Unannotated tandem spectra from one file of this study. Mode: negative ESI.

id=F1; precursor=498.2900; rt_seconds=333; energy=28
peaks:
498.2895 / 100
55.3670 / 5
$$$$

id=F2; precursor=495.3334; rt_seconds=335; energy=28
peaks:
495.3334 / 100
405.2642 / 18
$$$$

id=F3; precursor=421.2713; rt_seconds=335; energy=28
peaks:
357.2554 / 100
223.1444 / 66
$$$$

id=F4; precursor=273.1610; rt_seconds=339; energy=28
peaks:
273.1607 / 100
124.0759 / 27
150.0915 / 16
164.0708 / 12
$$$$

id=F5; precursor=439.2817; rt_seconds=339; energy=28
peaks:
61.9874 / 100
375.2656 / 60
173.0923 / 28
393.2755 / 17
225.1243 / 16
376.2686 / 16
$$$$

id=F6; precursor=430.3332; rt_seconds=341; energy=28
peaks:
430.3330 / 100
384.3283 / 13
428.3166 / 11
61.9874 / 5
134.0464 / 4
$$$$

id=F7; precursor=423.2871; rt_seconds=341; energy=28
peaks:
359.2705 / 100
209.1289 / 47
157.0977 / 36
$$$$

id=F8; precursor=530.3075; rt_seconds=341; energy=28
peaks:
530.3070 / 100
486.3174 / 11
61.9874 / 9
442.3281 / 6
$$$$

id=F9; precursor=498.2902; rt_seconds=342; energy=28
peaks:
498.2895 / 100
55.3670 / 5
$$$$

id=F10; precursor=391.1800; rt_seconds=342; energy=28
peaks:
96.9591 / 100
391.1798 / 76
$$$$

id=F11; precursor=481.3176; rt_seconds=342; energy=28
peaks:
481.3153 / 100
347.2225 / 26
115.0755 / 22
329.2122 / 16
71.0130 / 9
73.0286 / 9
89.0235 / 7
348.2260 / 6
59.0130 / 5
437.3020 / 5
97.0650 / 5
479.3378 / 5
$$$$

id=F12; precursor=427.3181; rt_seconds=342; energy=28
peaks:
381.3126 / 100
382.3155 / 24
$$$$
